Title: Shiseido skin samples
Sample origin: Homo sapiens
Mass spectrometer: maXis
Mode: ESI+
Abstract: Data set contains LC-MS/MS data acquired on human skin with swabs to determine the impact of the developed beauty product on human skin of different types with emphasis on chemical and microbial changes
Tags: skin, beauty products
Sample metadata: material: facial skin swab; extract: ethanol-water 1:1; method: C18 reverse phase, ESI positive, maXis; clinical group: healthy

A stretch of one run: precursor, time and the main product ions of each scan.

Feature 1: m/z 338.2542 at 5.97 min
(107.0827 100)
(109.0115 66)
(141.0293 22)
(223.1262 92)
(250.2666 80)
(251.1602 97)
(296.2959 97)
(297.8844 77)
(299.8005 45)
(301.0006 72)
(310.8729 81)
(336.2583 13)

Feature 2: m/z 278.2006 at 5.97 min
(133.0869 67)
(138.1253 87)
(221.0534 21)
(221.1234 63)
(228.9152 47)
(235.8928 17)
(260.0412 100)
(266.9448 99)
(267.8770 79)
(267.9477 56)
(275.9523 26)

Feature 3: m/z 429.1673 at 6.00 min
(95.0819 13)
(203.1836 14)
(243.1685 17)
(260.0862 12)
(260.1522 14)
(261.1701 33)
(285.8516 19)
(305.2034 13)
(323.3091 22)
(324.3086 26)
(331.2102 21)
(347.1939 26)
(369.1612 20)
(393.1575 50)
(405.1536 15)
(411.1700 100)
(412.1747 39)
(413.1756 13)

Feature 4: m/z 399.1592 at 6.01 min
(172.9376 7)
(190.9547 11)
(225.1594 7)
(239.2378 7)
(243.1635 17)
(261.1695 29)
(262.1847 19)
(283.1889 13)
(292.9021 13)
(296.2929 24)
(301.2047 58)
(319.2159 19)
(320.2208 15)
(363.1492 15)
(381.1611 100)
(382.1667 22)
(397.2383 7)
(397.2897 36)

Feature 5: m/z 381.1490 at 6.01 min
(133.0324 32)
(167.0224 26)
(239.1220 22)
(241.1507 40)
(242.1574 22)
(243.1596 38)
(244.1649 22)
(259.1550 32)
(261.1719 58)
(279.1842 33)
(282.9692 27)
(283.1926 48)
(301.2048 100)
(302.2098 23)
(342.2296 29)
(351.8866 37)
(353.3710 31)
(363.1611 25)

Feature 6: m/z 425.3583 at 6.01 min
(190.9514 4)
(270.2393 4)
(322.3100 100)
(323.3160 22)

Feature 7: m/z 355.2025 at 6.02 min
(107.0686 100)
(107.0903 15)
(109.0974 18)
(225.1041 15)
(228.8728 20)
(246.0566 4)
(275.2487 24)
(278.9025 30)
(294.7377 10)
(296.2891 51)
(298.8994 19)
(321.0962 17)
(331.2227 13)
(337.2089 17)
(337.2374 21)
(339.2246 15)
(347.8711 16)
(348.8673 5)

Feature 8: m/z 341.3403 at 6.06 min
(105.0320 26)
(163.0748 100)
(296.2929 45)
(297.2960 9)

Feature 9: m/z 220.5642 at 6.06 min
(105.0321 98)
(160.9936 20)
(161.0899 55)
(164.0742 31)
(175.1115 20)
(178.9961 18)
(191.0546 22)
(193.8685 8)
(197.0105 19)
(198.0470 22)
(209.0593 39)
(211.0640 7)
(215.0216 100)
(217.0699 11)

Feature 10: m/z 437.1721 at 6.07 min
(174.0934 29)
(225.1505 43)
(241.1450 34)
(243.1637 40)
(244.1681 29)
(259.1546 53)
(279.1854 36)
(287.1859 100)
(305.2075 53)
(331.2156 53)
(349.2280 29)
(357.2281 33)
(375.2406 84)
(383.1700 34)
(401.1678 35)
(419.1729 97)
(420.1739 63)
(421.2195 36)

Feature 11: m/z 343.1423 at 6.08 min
(105.0319 26)
(163.0742 100)
(164.0794 12)
(296.2934 22)
(297.2986 6)
(341.3521 30)

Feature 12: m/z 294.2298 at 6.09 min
(99.0783 17)
(147.1084 17)
(161.1333 18)
(162.1492 20)
(179.1396 19)
(216.1096 5)
(225.1444 15)
(233.0748 22)
(241.1951 15)
(250.9373 21)
(266.9627 11)
(277.2160 100)
(278.2213 29)
(278.9324 34)
(292.1655 12)

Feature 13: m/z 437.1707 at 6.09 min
(225.1490 70)
(243.1604 30)
(261.1758 100)
(277.1670 39)
(287.1898 33)
(331.2133 81)
(332.2214 28)
(341.2625 40)
(357.2275 40)
(365.1453 30)
(375.2405 99)
(376.2494 43)
(401.1711 27)
(419.1768 83)
(420.1818 51)
(421.2170 54)
(435.0942 28)
(435.2763 31)

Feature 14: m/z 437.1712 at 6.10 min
(117.0875 20)
(203.1118 14)
(225.1462 17)
(226.1602 15)
(241.1472 29)
(261.1813 20)
(305.1995 27)
(307.1543 16)
(313.2080 18)
(331.2145 46)
(341.2707 43)
(357.2309 42)
(375.2384 55)
(376.2458 26)
(401.1722 16)
(419.1782 100)
(421.1714 15)
(435.2776 27)

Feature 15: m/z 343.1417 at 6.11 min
(105.0333 17)
(163.0738 100)
(164.0782 10)
(296.2939 28)
(297.2956 8)
(341.3508 41)

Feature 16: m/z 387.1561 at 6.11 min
(136.9186 18)
(154.9298 8)
(174.9603 6)
(190.9541 56)
(192.9502 7)
(208.9629 8)
(280.1608 6)
(289.2042 7)
(290.2030 6)
(333.1356 24)
(351.1557 23)
(352.1602 18)
(369.1576 100)
(370.1647 25)
(371.1934 13)
(385.1698 7)
(385.2633 6)
(385.2904 10)

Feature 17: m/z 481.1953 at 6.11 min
(191.1228 15)
(223.1501 15)
(225.1591 19)
(241.1445 45)
(243.1621 62)
(251.0779 14)
(261.1776 33)
(287.1831 19)
(331.2174 49)
(337.2492 15)
(375.2451 45)
(376.2447 23)
(399.2370 17)
(401.2548 100)
(401.3003 14)
(419.2671 86)
(422.2459 15)
(465.3177 16)

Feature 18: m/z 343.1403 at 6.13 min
(105.0323 21)
(163.0749 100)
(164.0791 12)
(296.2980 12)
(297.2984 9)
(341.3539 36)

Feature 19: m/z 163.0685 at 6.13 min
(105.0332 35)
(141.0468 11)
(163.0721 100)

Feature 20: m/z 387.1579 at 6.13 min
(95.0468 7)
(154.9312 17)
(172.9435 22)
(190.9565 30)
(192.9446 5)
(208.8892 7)
(229.0691 6)
(269.1730 8)
(271.1906 5)
(272.8287 5)
(289.1996 14)
(333.1388 14)
(351.1510 24)
(369.1604 100)
(370.1653 22)
(371.1513 7)
(371.1839 10)
(385.2963 6)

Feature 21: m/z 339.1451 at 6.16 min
(110.0303 18)
(125.0136 8)
(142.9380 12)
(153.1004 13)
(160.0348 14)
(177.1654 13)
(205.1961 13)
(249.1490 16)
(264.0838 12)
(295.2000 12)
(296.2918 100)
(297.2858 11)
(300.1105 10)
(337.1062 21)

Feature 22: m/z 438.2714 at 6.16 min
(103.0732 62)
(117.0929 100)
(155.1826 61)
(198.9856 57)
(199.9914 52)
(206.1406 50)
(247.1758 51)
(251.1220 63)
(258.9145 47)
(310.6787 52)
(348.8916 53)
(365.1537 63)
(390.2523 45)
(397.0750 45)
(401.1728 63)
(419.1320 43)
(419.1761 54)
(420.1775 46)

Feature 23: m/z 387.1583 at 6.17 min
(81.0701 6)
(118.0888 6)
(154.9300 18)
(173.1500 5)
(190.9528 16)
(208.9557 7)
(232.8503 6)
(235.1109 7)
(289.2020 8)
(313.0905 7)
(351.1494 24)
(360.1177 5)
(369.1631 100)
(369.2722 7)
(370.1612 11)
(371.1549 9)
(371.2667 5)
(373.1878 6)

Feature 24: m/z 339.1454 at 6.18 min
(173.1202 16)
(279.2728 17)
(295.0170 7)
(296.2883 100)
(300.1035 10)
(310.6708 6)
(335.9131 6)
(336.9065 13)
(337.1064 18)

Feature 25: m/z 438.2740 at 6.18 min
(165.0230 54)
(177.1099 51)
(198.9883 97)
(264.8806 42)
(266.9085 34)
(291.9034 40)
(301.8970 51)
(348.8959 55)
(351.2289 36)
(396.1757 49)
(410.1761 42)
(414.7523 59)
(414.9968 42)
(419.1052 34)
(419.1763 100)
(420.1764 37)
(424.3540 48)
(435.7899 35)

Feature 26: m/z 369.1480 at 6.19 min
(155.0337 20)
(161.0465 24)
(172.9449 31)
(173.1297 29)
(184.9376 20)
(190.9539 100)
(208.9632 23)
(268.2571 31)
(287.1891 24)
(308.9091 21)
(316.9194 17)
(323.3078 21)
(333.1454 20)
(334.1498 26)
(351.1646 21)
(351.2014 18)
(364.8645 18)
(367.3818 28)

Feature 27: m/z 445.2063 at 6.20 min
(123.0083 12)
(171.1330 10)
(179.1430 9)
(198.2358 13)
(202.9632 44)
(218.0044 10)
(220.9723 100)
(222.9792 31)
(273.2293 10)
(315.0890 18)
(315.1134 9)
(333.0982 94)
(334.0950 16)
(344.8741 14)
(363.3170 24)
(364.3149 13)
(405.2675 13)
(411.0911 9)

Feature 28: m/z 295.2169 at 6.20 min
(91.0535 21)
(135.0899 14)
(151.1102 18)
(154.0423 7)
(161.1305 8)
(184.0906 16)
(189.1192 12)
(189.1423 9)
(191.2083 10)
(202.8875 10)
(275.1595 9)
(277.2175 100)
(278.2133 9)
(284.9600 8)
(293.2087 7)

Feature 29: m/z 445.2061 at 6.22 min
(173.0854 7)
(177.1143 7)
(196.1769 7)
(200.9855 6)
(202.9615 66)
(203.9667 7)
(220.9727 100)
(222.9780 10)
(249.0802 8)
(263.9192 9)
(315.0837 15)
(333.0934 98)
(347.2230 6)
(351.3579 7)
(363.4241 8)
(384.8273 8)
(430.8557 7)
(443.3524 8)

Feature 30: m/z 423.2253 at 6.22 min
(117.0198 13)
(142.0592 16)
(161.1164 11)
(180.9759 24)
(198.9899 100)
(199.9929 13)
(217.0027 21)
(222.1531 18)
(230.8484 14)
(247.2524 12)
(250.8536 11)
(291.1220 12)
(308.9028 14)
(333.1798 15)
(335.2156 17)
(381.0236 12)
(421.1757 11)
(421.2816 24)

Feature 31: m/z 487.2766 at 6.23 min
(103.0769 23)
(111.0758 10)
(117.0905 10)
(175.1462 9)
(177.1078 23)
(225.1395 8)
(239.1512 12)
(248.9451 9)
(257.2521 8)
(270.2132 7)
(277.8492 8)
(280.9289 9)
(293.8561 8)
(343.2195 7)
(389.8418 8)
(407.3361 100)
(408.3401 8)
(445.2110 9)

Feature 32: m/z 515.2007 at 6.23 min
(103.0725 10)
(131.1107 9)
(154.9674 9)
(177.1103 13)
(201.0791 9)
(205.1064 12)
(239.0915 19)
(243.1178 9)
(277.1323 10)
(293.1266 40)
(303.1146 14)
(316.8449 10)
(321.1144 11)
(323.0802 9)
(385.0808 11)
(403.0957 19)
(497.2094 100)
(498.2079 17)

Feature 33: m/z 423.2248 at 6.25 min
(180.9777 35)
(193.1239 21)
(198.9907 100)
(201.0082 20)
(229.9762 21)
(236.1660 14)
(238.8784 16)
(288.9087 17)
(293.1601 28)
(315.1393 22)
(368.1122 15)
(398.3339 21)
(398.6715 26)
(401.2347 20)
(401.4739 17)
(402.1719 13)
(406.2896 13)
(420.1741 16)

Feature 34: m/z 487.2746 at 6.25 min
(89.0559 12)
(178.1127 8)
(303.8380 10)
(310.2923 8)
(327.8826 10)
(334.0955 8)
(352.8967 10)
(370.2381 13)
(370.8785 11)
(407.2954 8)
(407.3389 100)
(407.3755 8)
(408.8211 9)
(420.8597 8)
(428.8571 10)
(460.2005 8)
(471.0251 8)
(485.3062 15)

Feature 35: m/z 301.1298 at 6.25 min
(151.0077 15)
(239.1305 52)
(258.1256 67)
(281.2034 48)
(282.2531 47)
(285.2812 100)
(288.7643 14)
(293.1667 53)
(299.1394 13)
(299.1746 40)
(299.3494 30)

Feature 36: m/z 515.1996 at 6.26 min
(123.0400 28)
(133.0861 33)
(189.0452 23)
(219.1026 25)
(224.1017 23)
(250.1717 32)
(275.1166 32)
(295.2007 24)
(303.1076 24)
(337.2029 28)
(404.0949 37)
(490.4694 23)
(497.2053 100)
(498.2107 44)
(505.1184 24)
(507.4874 34)
(510.0107 25)
(513.3523 43)

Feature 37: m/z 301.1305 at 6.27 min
(107.0724 100)
(209.0976 85)
(228.2374 77)
(234.1874 40)
(241.1070 67)
(254.0072 97)
(255.1647 61)
(261.1266 67)
(263.0808 48)
(275.1564 61)
(281.9125 58)
(284.1606 74)
(288.8952 40)
(294.1600 29)

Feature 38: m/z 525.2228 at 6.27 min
(85.1003 86)
(243.1649 61)
(271.9277 82)
(287.1876 84)
(303.8274 57)
(321.1676 100)
(376.1611 75)
(397.3215 63)
(405.1529 62)
(419.2690 65)
(437.8891 85)
(442.8183 77)
(445.2818 85)
(477.9319 68)
(478.8089 58)
(505.2887 65)
(514.3527 59)
(523.1248 70)

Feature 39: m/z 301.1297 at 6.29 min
(154.8517 15)
(224.1306 100)
(243.0181 62)
(263.0835 85)
(265.0333 17)
(271.9285 53)
(273.9281 77)
(278.9968 40)
(280.9149 69)
(282.2833 60)
(283.2308 58)
(299.0656 68)

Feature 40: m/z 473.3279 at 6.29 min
(103.0730 86)
(189.1296 80)
(199.1273 98)
(209.1280 75)
(233.0920 79)
(273.1128 78)
(281.8934 86)
(297.1551 87)
(345.0454 65)
(370.7646 65)
(434.2240 100)
(437.5294 92)
(445.8177 71)
(452.2350 70)
(470.4106 62)
(470.7508 66)
(471.1277 62)
(471.3063 79)

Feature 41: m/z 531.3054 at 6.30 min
(99.0808 39)
(109.0952 25)
(117.0912 21)
(127.1456 37)
(133.0843 41)
(227.1283 23)
(243.1597 27)
(262.9221 32)
(283.1751 27)
(301.1507 27)
(347.1367 21)
(371.2376 22)
(451.3619 100)
(451.4927 23)
(467.8274 21)
(499.8181 22)
(529.3222 38)
(529.3600 40)

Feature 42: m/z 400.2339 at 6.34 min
(91.0656 9)
(162.0172 100)
(162.0762 6)
(167.0146 8)
(180.0350 8)
(269.1404 10)
(275.0842 11)
(277.9446 7)
(290.1858 11)
(297.1795 7)
(317.1988 7)
(359.2528 10)
(360.3861 10)
(374.1184 11)
(381.3113 5)
(386.8825 8)

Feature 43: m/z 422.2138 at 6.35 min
(149.1326 69)
(179.0691 16)
(267.2736 39)
(293.1448 16)
(299.1097 42)
(308.9261 56)
(310.9969 44)
(327.9159 58)
(332.3665 61)
(334.8514 47)
(338.8780 63)
(352.1771 21)
(365.3544 100)
(371.2064 53)
(385.1488 63)
(395.0515 57)
(420.3537 18)

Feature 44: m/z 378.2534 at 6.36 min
(140.0368 100)
(142.0333 7)

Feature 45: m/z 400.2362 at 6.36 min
(87.0443 16)
(162.0175 100)
(163.0190 18)
(164.0112 12)
(224.8956 20)
(246.1031 15)
(278.1229 12)
(293.9916 10)
(296.2839 28)
(302.8236 20)
(308.9315 10)
(309.2780 9)
(310.9053 14)
(355.2243 12)
(379.1809 10)
(384.0288 12)
(398.3763 12)

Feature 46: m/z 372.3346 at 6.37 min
(183.0746 10)
(233.0688 6)
(251.0705 6)
(253.0806 7)
(263.0791 8)
(268.2646 7)
(269.2719 13)
(280.1869 9)
(283.2653 100)
(284.2629 21)
(312.0966 7)
(317.1787 10)
(321.3818 10)
(328.8401 8)
(350.1417 10)
(352.1251 8)
(362.1771 7)
(370.4239 8)

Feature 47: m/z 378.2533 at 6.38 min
(140.0377 100)
(141.0382 10)
(360.1925 4)

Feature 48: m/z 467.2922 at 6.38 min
(117.0923 39)
(157.0439 32)
(160.0329 26)
(207.0170 25)
(291.2140 47)
(294.8728 28)
(301.8562 27)
(320.8803 33)
(329.8822 25)
(331.2100 31)
(369.8755 25)
(396.8625 28)
(434.2173 25)
(445.2792 24)
(449.3701 24)
(464.2813 100)
(464.7998 94)
(465.1823 39)

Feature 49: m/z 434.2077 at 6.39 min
(179.9815 27)
(209.0484 26)
(269.3157 20)
(293.1373 52)
(293.7263 25)
(306.0747 22)
(310.1770 19)
(326.2353 20)
(345.1082 23)
(351.8797 19)
(354.8901 25)
(376.9088 21)
(392.3373 29)
(415.0075 19)
(416.2121 100)
(417.3079 23)
(418.2199 27)
(432.2517 22)

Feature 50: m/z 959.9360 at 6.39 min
(177.1091 51)
(237.1692 44)
(249.0188 56)
(370.1481 46)
(391.2133 64)
(400.2568 48)
(450.7475 62)
(518.0089 52)
(574.3647 41)
(611.8998 53)
(772.4182 57)
(783.6832 44)
(808.6008 43)
(815.4587 53)
(904.5901 61)
(955.5901 56)
(956.5727 100)
(957.5618 66)

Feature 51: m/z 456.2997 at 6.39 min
(81.0302 100)
(99.0769 25)
(101.0936 28)
(117.0904 48)
(175.1322 64)
(186.1292 25)
(233.1736 23)
(273.1671 41)
(315.1531 26)
(330.1971 30)
(331.2047 33)
(365.3609 23)
(389.2457 77)
(390.9077 42)
(414.8563 23)
(434.2208 50)
(453.7320 28)
(454.1788 41)

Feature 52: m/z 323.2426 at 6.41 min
(141.0784 17)
(170.9603 61)
(181.1627 43)
(239.1197 33)
(240.9293 100)
(247.1635 70)
(253.8735 76)
(279.1933 57)
(281.2913 59)
(283.8863 97)
(307.1998 73)
(321.2436 74)
(321.2660 74)

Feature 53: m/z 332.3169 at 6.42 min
(81.0779 88)
(95.0816 47)
(149.0615 100)
(164.1660 52)
(236.9502 79)
(240.2693 73)
(286.1824 67)
(297.1740 42)
(304.9531 64)
(312.9122 19)
(313.1926 29)
(315.2555 66)
(316.1940 31)
(324.8836 9)
(326.0353 61)

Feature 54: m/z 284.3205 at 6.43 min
(76.0737 95)
(109.0993 95)
(125.1302 100)
(143.1034 59)
(149.1352 72)
(155.1159 52)
(159.0956 84)
(161.1329 71)
(169.1541 68)
(195.1295 69)
(198.0913 64)
(207.0122 67)
(225.0120 49)
(240.2310 66)
(251.2036 47)
(255.2236 68)
(265.2890 59)
(267.0749 67)

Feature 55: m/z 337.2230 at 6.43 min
(285.3569 100)
(289.1594 16)
(321.9339 91)

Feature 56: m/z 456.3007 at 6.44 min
(99.0792 36)
(209.1170 35)
(215.1394 33)
(216.1271 35)
(233.0774 42)
(233.1740 37)
(234.0813 68)
(273.1607 34)
(285.1782 33)
(291.2229 39)
(328.8717 57)
(389.2449 100)
(391.0399 57)
(410.3193 33)
(429.8463 39)
(435.2899 35)
(439.2175 41)
(448.3044 35)

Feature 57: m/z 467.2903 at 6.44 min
(134.1051 49)
(215.1416 44)
(217.0930 44)
(234.1786 42)
(254.8737 47)
(271.0924 42)
(278.8526 58)
(280.9099 44)
(305.0192 45)
(311.6905 47)
(315.3669 50)
(360.2138 44)
(381.6910 49)
(393.1989 41)
(435.8896 51)
(464.3095 54)
(464.9341 100)
(465.2740 57)

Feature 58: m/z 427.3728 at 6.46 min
(162.0258 4)
(324.3248 100)
(325.3316 17)

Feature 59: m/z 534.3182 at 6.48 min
(89.0575 71)
(117.0908 30)
(133.0867 89)
(169.2032 29)
(177.1120 100)
(221.1368 21)
(301.2761 22)
(316.2184 20)
(333.1884 24)
(412.8408 21)
(441.2715 21)
(489.6814 23)
(523.3373 34)
(531.3223 96)
(531.3749 49)
(531.8323 66)
(531.8573 62)
(532.3435 32)

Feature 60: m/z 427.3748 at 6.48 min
(142.9342 7)
(207.1010 7)
(237.0796 7)
(240.9050 5)
(271.1554 6)
(284.8576 5)
(285.1870 7)
(308.9808 5)
(324.3260 100)
(324.3594 7)
(325.3284 19)
(362.8388 7)
(402.3425 7)

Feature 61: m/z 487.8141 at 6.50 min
(83.0837 28)
(86.0686 29)
(89.0572 100)
(97.0985 33)
(99.1279 29)
(133.0834 75)
(144.0719 34)
(153.0500 31)
(166.0902 33)
(177.1096 41)
(189.0419 27)
(301.2763 49)
(333.1896 42)
(395.2180 43)
(456.2959 35)
(473.3302 28)
(479.3184 61)
(480.3415 27)

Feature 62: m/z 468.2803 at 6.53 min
(133.0832 26)
(155.1042 8)
(161.1221 7)
(179.0682 7)
(233.1692 8)
(234.0654 9)
(237.8551 8)
(240.1591 9)
(281.0962 7)
(283.1749 100)
(284.1946 9)
(300.7162 8)
(311.1494 7)
(326.9186 7)
(375.1950 8)
(451.3608 31)
(465.7501 9)
(466.3239 7)

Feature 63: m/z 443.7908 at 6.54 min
(89.0577 55)
(133.0861 81)
(157.1039 35)
(222.1413 46)
(233.0664 84)
(248.9355 33)
(271.9205 39)
(316.1874 33)
(333.1924 33)
(351.2059 39)
(353.2160 40)
(365.1516 49)
(385.1776 37)
(413.2881 33)
(432.8097 36)
(435.7905 53)
(436.2480 39)
(442.2382 100)

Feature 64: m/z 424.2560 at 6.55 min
(89.0610 10)
(133.0812 36)
(134.0921 11)
(173.1317 9)
(239.1489 100)
(240.1588 8)
(291.2039 12)
(315.6702 9)
(367.2850 9)
(385.1819 8)
(399.1580 9)
(407.3402 17)
(408.1572 10)
(413.7789 9)
(414.2862 8)
(421.2625 9)
(421.7424 11)
(422.2617 30)

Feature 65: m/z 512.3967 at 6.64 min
(89.0575 14)
(113.1314 4)
(133.0858 23)
(169.1964 4)
(177.1117 11)
(221.1370 5)
(257.2444 9)
(301.2765 6)
(327.2041 14)
(495.3877 100)
(496.3900 34)
(497.3933 5)
(507.5002 4)

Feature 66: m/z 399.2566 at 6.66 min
(177.1912 46)
(253.1790 49)
(255.1952 61)
(268.2254 74)
(282.2142 21)
(299.1844 81)
(308.9030 70)
(310.8822 72)
(317.2032 61)
(319.2129 63)
(327.8888 68)
(343.0399 100)
(374.2097 74)
(380.3518 28)
(382.1849 60)
(395.1549 50)
(397.1779 45)
(397.2668 53)

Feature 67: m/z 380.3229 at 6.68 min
(133.0831 9)
(177.1094 6)
(195.1211 26)
(363.3107 100)
(364.3121 26)

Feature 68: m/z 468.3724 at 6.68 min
(133.0885 33)
(151.1093 29)
(218.0829 22)
(264.8751 25)
(270.2328 27)
(283.8948 35)
(341.2702 27)
(375.2422 28)
(425.2265 30)
(428.8306 30)
(435.3725 25)
(448.2358 37)
(450.8347 23)
(451.3646 100)
(452.3641 25)
(452.9817 21)
(453.8917 30)
(463.2419 23)

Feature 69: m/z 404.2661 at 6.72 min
(140.0341 80)
(153.0497 13)
(158.0547 26)
(183.0533 13)
(197.1147 31)
(238.9530 18)
(265.2570 30)
(320.8954 13)
(323.3194 13)
(325.2759 100)
(326.2742 31)
(328.8396 19)
(332.8618 12)
(346.1435 28)
(352.8586 19)
(385.2162 42)
(386.8944 13)
(388.8828 18)

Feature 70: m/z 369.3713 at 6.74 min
(211.9615 4)
(268.2623 4)
(300.9986 5)
(309.2789 7)
(324.3246 100)
(325.3309 31)
(326.3283 6)
(327.0406 5)
(349.2634 4)
(360.1049 6)

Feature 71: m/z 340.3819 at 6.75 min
(121.0960 25)
(199.2132 26)
(200.2379 100)
(202.1290 19)
(202.2421 20)
(241.1129 12)
(247.8752 17)
(263.2369 14)
(294.2072 16)
(296.3039 26)
(297.3039 13)
(298.2660 27)
(298.9140 26)
(311.3449 37)
(322.8936 14)
(329.2087 23)
(332.3913 11)

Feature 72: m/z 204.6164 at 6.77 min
(91.0523 41)
(121.1053 38)
(131.0004 83)
(135.1166 27)
(149.0116 66)
(167.0192 100)
(185.1250 29)
(185.9227 25)
(188.0856 20)
(199.0304 22)
(202.1281 33)

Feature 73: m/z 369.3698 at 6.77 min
(86.0973 4)
(135.1153 7)
(172.0904 5)
(227.0944 4)
(268.3007 5)
(311.1900 7)
(313.1996 5)
(324.3261 100)
(325.3304 53)
(329.2077 5)
(348.7399 19)
(349.2497 5)
(359.1828 6)
(367.2152 4)
(367.2771 5)

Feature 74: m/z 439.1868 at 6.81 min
(85.0289 22)
(251.1734 27)
(253.1868 44)
(271.1918 52)
(285.1721 28)
(298.2166 19)
(313.8863 17)
(315.2227 32)
(332.0826 20)
(333.2327 17)
(359.2457 73)
(361.2834 17)
(377.2642 25)
(421.1961 100)
(422.1939 37)
(423.1943 16)
(437.2340 19)
(437.2760 16)
